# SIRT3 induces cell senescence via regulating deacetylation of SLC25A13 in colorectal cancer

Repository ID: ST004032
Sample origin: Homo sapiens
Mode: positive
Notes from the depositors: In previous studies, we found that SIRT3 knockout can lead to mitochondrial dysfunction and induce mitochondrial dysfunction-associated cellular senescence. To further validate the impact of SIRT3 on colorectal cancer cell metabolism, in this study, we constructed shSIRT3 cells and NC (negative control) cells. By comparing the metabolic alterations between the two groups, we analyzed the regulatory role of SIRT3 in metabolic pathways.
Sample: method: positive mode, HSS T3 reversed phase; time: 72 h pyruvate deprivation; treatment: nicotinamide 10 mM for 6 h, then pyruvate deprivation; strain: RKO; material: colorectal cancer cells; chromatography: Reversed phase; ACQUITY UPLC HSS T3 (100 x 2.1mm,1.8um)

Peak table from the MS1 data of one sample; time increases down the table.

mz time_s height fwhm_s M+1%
502.288 763 1.5e6 7 35
466.327 763 1.5e6 38 -
180.021 763 1.5e6 5 -
186.980 763 1.4e6 7 -
850.550 763 1.4e6 5 55
137.070 763 1.4e6 5 -
393.738 763 1.3e6 5 47
772.521 763 1.2e6 7 55
226.950 763 1.2e6 4 -
97.969 763 1.2e6 5 -
770.504 763 1.2e6 6 51
77.999 763 1.1e6 6 -
195.008 763 1.1e6 5 -
769.048 763 9.9e5 4 67
746.507 763 9.4e5 5 45
824.554 763 9.2e5 5 61
783.064 763 8.9e5 5 33
213.982 763 8.7e5 6 -
782.057 763 8.7e5 5 -
796.520 763 8.6e5 5 75
172.956 763 8.3e5 4 -
740.516 763 8.3e5 5 57
155.990 763 8.0e5 6 -
386.749 763 7.5e5 7 -
195.993 763 6.9e5 4 -
129.958 763 6.6e5 5 -
848.535 763 6.3e5 4 -
876.566 763 6.2e5 4 -
178.990 763 6.1e5 6 -
209.945 763 6.1e5 4 -
130.966 763 5.9e5 4 -
183.985 763 5.9e5 5 -
551.353 763 5.8e5 4 -
122.963 763 5.6e5 6 -
136.999 763 5.3e5 8 -
112.519 763 5.3e5 5 -
121.023 763 5.1e5 24 -
858.522 763 5.1e5 5 -
301.140 763 4.7e5 4 -
209.012 763 4.6e5 26 -
200.995 763 4.5e5 4 -
488.309 763 4.4e5 8 -
132.003 763 4.4e5 4 -
151.086 763 4.0e5 6 -
161.995 763 4.0e5 6 -
823.524 763 3.9e5 4 -
158.985 763 3.5e5 15 -
422.112 763 3.4e5 5 -
375.249 764 1.2e6 4 -
419.275 764 1.0e6 5 -
463.301 764 1.0e6 5 -
132.076 764 7.3e5 8 -
657.175 764 6.3e5 8 -
507.328 764 6.1e5 5 -
107.517 764 5.6e5 8 -
796.072 764 5.3e5 6 85
772.073 764 4.6e5 9 -
558.483 764 4.3e5 3 -
129.535 764 3.6e5 15 -
795.064 764 3.4e5 6 -
79.990 764 3.4e5 9 -
111.984 764 3.2e5 6 -
541.332 765 1.2e6 4 -
214.158 765 6.8e5 4 -
791.535 765 3.7e5 7 -
536.501 765 3.5e5 20 -
324.288 765 1.6e6 5 18
162.127 765 9.9e5 64 -
339.335 765 5.1e5 8 -
327.249 765 4.1e5 13 -
403.282 766 7.4e5 3 -
240.174 766 5.6e5 3 -
329.267 767 8.9e5 4 -
254.247 767 4.3e5 5 -
311.256 767 3.5e5 4 -
357.149 768 7.9e5 3 -
228.231 769 1.3e6 5 -
200.200 769 8.3e5 8 -
373.250 769 5.8e5 5 -
360.252 769 5.2e5 4 -
285.220 769 4.5e5 4 -
374.231 769 3.4e5 4 -
326.340 770 4.5e6 8 23
83.061 770 4.4e6 6 -
317.232 770 9.6e5 11 -
88.076 772 2.0e6 15 -
147.086 772 9.3e5 20 -
88.112 772 4.6e5 46 -
294.097 773 1.4e6 4 -
147.085 773 8.2e5 32 -
99.014 773 5.0e5 14 -
325.320 773 4.5e5 6 -
82.053 773 4.1e5 20 -
112.520 773 3.7e5 22 -
700.568 774 5.0e5 21 -
237.220 774 4.8e5 7 -
311.256 774 3.7e5 4 -
79.022 774 3.1e5 22 -
199.168 775 2.3e6 4 -
379.282 775 1.6e6 4 -
125.084 775 1.4e6 24 -
101.035 775 1.3e6 5 -
111.117 775 1.0e6 4 -
473.316 775 8.5e5 6 26
329.267 775 8.2e5 6 -
101.071 775 7.1e5 4 -
495.297 775 5.9e5 6 -
106.078 775 4.7e5 8 -
312.288 775 4.5e5 5 -
112.050 775 4.5e5 33 -
188.000 775 4.2e5 7 -
99.055 775 3.3e5 13 -
439.301 776 4.4e6 5 23
90.507 776 7.8e5 13 -
434.346 776 4.7e5 4 -
354.335 776 3.3e5 6 -
279.230 777 2.2e6 6 26
263.236 777 1.2e6 5 -
137.107 777 1.2e6 65 -
357.299 777 5.7e5 6 -
649.447 777 4.1e5 7 43
644.491 778 4.7e5 11 36
398.231 778 3.9e5 4 -
561.394 778 1.2e6 7 34
600.465 778 8.3e5 7 35
605.420 778 7.0e5 7 -
319.298 778 5.0e5 4 -
176.143 778 4.3e5 59 -
109.076 778 4.2e5 24 -
538.517 778 3.1e5 15 -
501.337 779 3.5e6 4 28
376.317 779 2.9e6 5 25
401.339 779 2.2e6 7 29
512.413 779 1.9e6 7 24
517.369 779 1.4e6 8 41
496.382 779 1.2e6 4 -
556.439 779 1.2e6 8 35
293.282 779 7.4e5 6 -
317.304 779 6.5e5 4 -
248.146 779 5.1e5 5 -
353.119 779 3.8e5 4 -
151.122 779 3.6e5 25 -
352.356 779 3.1e5 12 -
473.343 780 1.8e6 7 25
386.267 780 8.8e5 4 -
429.316 781 2.5e6 12 22
312.324 781 2.1e6 15 26
385.290 781 1.7e6 7 20
468.387 781 1.6e6 7 33
424.361 781 1.4e6 7 29
380.335 781 1.1e6 7 19
242.247 781 1.1e6 5 -
148.111 781 8.3e5 63 -
96.841 781 7.9e5 14 -
336.309 781 4.9e5 11 -
123.091 782 2.3e6 40 9
101.035 782 9.9e5 7 -
297.289 782 6.1e5 14 -
124.082 782 5.2e5 24 -
408.366 782 4.4e5 7 -
496.419 782 3.7e5 11 -
328.302 782 3.4e5 13 -
452.392 782 3.1e5 11 -
124.091 783 7.0e5 23 -
147.097 783 6.6e5 13 -
81.045 783 4.2e5 6 -
332.142 783 3.3e5 4 -
84.081 784 3.8e6 38 -
147.086 784 8.2e5 8 -
228.231 784 4.0e5 6 -
105.042 785 2.8e6 26 -
577.364 785 1.1e6 6 40
137.115 785 1.0e6 61 -
109.084 785 8.7e5 61 -
298.309 785 6.2e5 7 -
367.334 785 6.2e5 10 40
140.027 785 3.2e5 24 -
352.319 786 3.9e5 14 -
341.264 787 1.1e6 12 -
383.329 787 1.0e6 7 30
383.350 787 8.2e5 6 -
147.097 788 4.8e5 21 -
104.107 789 1.9e6 20 11
308.142 789 1.8e6 4 -
96.841 789 9.2e5 4 -
387.266 789 5.7e5 10 -
297.239 789 3.5e5 9 -
102.128 790 3.0e6 12 -
380.329 790 7.6e5 8 -
416.348 790 6.8e5 6 -
109.101 790 3.6e5 11 -
338.319 791 4.6e6 11 25
362.267 791 1.9e6 4 -
338.312 791 1.8e6 11 27
376.246 791 7.9e5 4 -
212.200 791 4.8e5 8 -
95.085 791 3.6e5 6 -
427.300 791 3.5e5 4 -
675.673 792 3.1e6 7 45
338.307 792 8.6e5 11 -
465.146 792 7.1e5 19 -
140.068 792 5.0e5 11 -
603.379 792 4.6e5 4 -
338.361 793 5.2e6 8 26
809.581 793 5.1e6 7 35
756.547 793 4.9e6 7 41
740.552 793 3.7e6 7 46
338.357 793 3.1e6 4 -
806.563 793 2.8e6 7 -
421.108 793 2.8e6 14 22
518.319 793 2.7e6 7 32
312.251 793 2.6e6 4 -
728.516 793 1.9e6 7 44
142.097 793 1.8e6 19 -
338.367 793 1.5e6 9 -
752.515 793 1.5e6 6 -
738.536 793 1.3e6 7 52
794.561 793 1.1e6 7 63
816.582 793 1.0e6 7 56
726.500 793 1.0e6 7 -
449.357 793 8.9e5 7 -
86.951 793 8.7e5 7 -
374.301 793 8.2e5 8 -
742.530 793 8.0e5 7 56
804.547 793 8.0e5 7 59
767.571 793 7.9e5 7 -
406.327 793 6.6e5 8 -
255.231 793 6.4e5 8 -
268.262 793 5.8e5 13 -
791.570 793 5.7e5 5 -
818.598 793 5.7e5 6 -
86.949 793 5.3e5 5 -
118.065 793 5.2e5 12 -
283.262 793 5.1e5 3 -
391.282 793 4.2e5 8 -
802.529 793 4.2e5 5 -
701.212 793 4.2e5 5 -
91.054 793 4.2e5 5 -
725.553 793 3.6e5 7 -
788.550 793 3.6e5 7 -
413.321 793 3.4e5 5 -
387.245 793 3.4e5 4 -
87.062 793 3.2e5 6 -
714.537 794 1.2e6 7 50
303.303 794 1.1e6 10 -
546.350 794 5.6e5 5 -
712.520 794 5.5e5 6 28
833.581 794 5.1e5 10 -
83.086 794 4.9e5 8 -
743.570 794 4.7e5 6 -
764.552 794 4.7e5 7 58
700.485 794 4.0e5 9 -
530.319 794 3.8e5 7 -
83.836 794 3.8e5 6 -
136.048 794 3.7e5 3 -
184.169 794 3.6e5 7 -
377.093 794 3.4e5 9 -
412.293 794 3.4e5 5 -
319.298 794 4.2e6 7 33
102.128 794 4.0e6 13 -
104.107 794 2.2e6 17 -
96.841 794 1.5e6 5 -
84.584 794 1.2e6 11 -
657.175 794 1.0e6 18 43
338.545 794 9.3e5 5 38
673.657 794 8.3e5 7 48
226.215 794 7.9e5 8 -
388.283 794 4.5e5 6 -
198.184 794 4.3e5 7 -
83.085 794 3.6e5 12 -
84.835 794 3.5e5 10 -
437.082 794 3.4e5 10 -
170.153 794 3.3e5 6 -
146.980 795 3.8e6 18 -
331.262 795 1.8e6 4 -
497.285 795 9.6e5 4 -
240.231 795 9.0e5 7 -
285.296 795 8.8e5 22 -
379.366 795 8.0e5 9 -
429.370 795 6.1e5 6 -
381.298 795 5.1e5 6 -
296.294 795 4.6e5 15 -
504.386 795 4.5e5 4 -
702.535 795 4.3e5 13 -
217.104 795 4.2e5 13 -
726.459 795 3.8e5 8 -
685.432 796 2.3e6 12 43
242.247 796 1.8e6 5 8
619.435 796 1.2e6 9 48
476.355 796 8.5e5 5 -
453.317 796 8.1e5 4 -
708.508 796 5.8e5 12 26
707.488 796 4.7e5 8 -
746.504 796 4.7e5 9 -
701.405 796 3.1e5 9 -
90.977 797 1.8e6 9 -
254.246 797 9.4e5 12 -
162.110 797 4.1e5 11 -
237.660 797 4.1e5 6 -
83.061 798 4.1e6 9 -
531.384 798 2.2e6 9 37
575.410 798 1.8e6 8 37
147.097 798 6.8e5 12 -
663.462 798 6.7e5 8 -
226.158 798 6.0e5 7 -
311.254 798 5.2e5 7 -
198.127 798 5.2e5 12 -
796.072 798 3.6e5 4 -
443.332 799 4.3e6 10 24
399.306 799 3.5e6 9 26
537.308 799 3.3e6 6 28
487.358 799 3.2e6 9 32
355.280 799 2.2e6 9 21
261.130 799 8.3e5 21 -
422.382 799 5.2e5 5 -
560.383 799 4.2e5 5 -
305.156 799 3.5e5 10 -
140.027 799 3.4e5 10 -
270.278 800 1.2e6 7 -
352.247 800 9.1e5 4 -
515.326 800 7.8e5 6 43
360.255 800 6.6e5 6 -
394.276 800 3.1e5 4 -
756.547 801 4.6e6 4 -
740.552 801 3.9e6 6 46
111.020 801 2.5e6 7 -
518.319 801 2.2e6 5 26
728.516 801 1.7e6 5 57
281.246 801 1.5e6 5 -
298.309 801 1.4e6 8 27
807.567 801 1.4e6 5 -
798.535 801 1.3e6 6 40
766.568 801 1.3e6 6 -
338.267 801 1.2e6 5 -
816.583 801 1.2e6 6 -
790.568 801 1.0e6 6 61
830.562 801 9.6e5 5 41
86.951 801 8.9e5 4 -
804.547 801 7.5e5 5 43
658.506 801 7.0e5 8 37
263.236 801 6.2e5 5 -
770.504 801 5.9e5 18 45
814.567 801 5.9e5 5 -
856.578 801 5.8e5 5 -
824.553 801 5.7e5 6 -
753.520 801 5.6e5 5 -
739.539 801 5.4e5 4 -
815.571 801 5.0e5 4 -
86.949 801 4.9e5 5 -
850.550 801 4.7e5 5 -
828.545 801 4.6e5 11 -
788.550 801 4.5e5 5 -
802.532 801 4.4e5 6 -
722.551 801 4.3e5 10 -
712.521 801 4.3e5 4 -
727.504 801 4.2e5 8 -
796.519 801 3.9e5 9 -
87.062 801 3.8e5 4 -
89.841 801 3.8e5 4 -
357.334 801 3.6e5 4 -
840.584 801 3.2e5 8 -
547.357 801 3.1e5 11 -
614.481 802 1.3e6 8 35
147.085 802 7.4e5 11 -
772.519 802 5.0e5 13 68
570.455 803 1.9e6 10 32
151.122 803 3.5e5 12 -
526.429 804 3.1e6 9 26
228.231 804 3.0e6 5 17
297.289 804 2.2e6 5 20
138.102 804 6.7e5 13 -
174.127 804 5.7e5 5 -
377.324 804 5.3e5 8 -
660.400 804 5.0e5 5 -
416.348 804 3.7e5 5 -
482.403 805 3.4e6 8 32
438.377 805 3.3e6 7 26
394.351 805 2.8e6 7 23
358.275 805 2.4e6 8 24
194.117 805 1.6e6 17 19
357.298 805 1.5e6 8 -
350.325 805 1.3e6 6 -
680.477 805 1.0e6 7 38
356.351 805 5.6e5 4 -
394.366 805 5.3e5 4 -
239.148 805 4.1e5 6 -
510.486 805 3.9e5 6 -
130.086 805 3.3e5 9 -
84.081 806 3.3e6 9 -
663.450 806 1.3e6 5 44
416.153 806 8.4e5 7 -
376.316 806 6.5e5 4 -
124.082 806 4.1e5 8 -
330.244 807 2.4e6 5 -
123.091 807 2.4e6 16 -
354.335 807 1.5e6 5 -
163.990 808 4.9e6 7 -
706.535 808 4.4e6 3 -
201.975 808 4.1e6 6 -
178.990 808 3.9e6 9 -
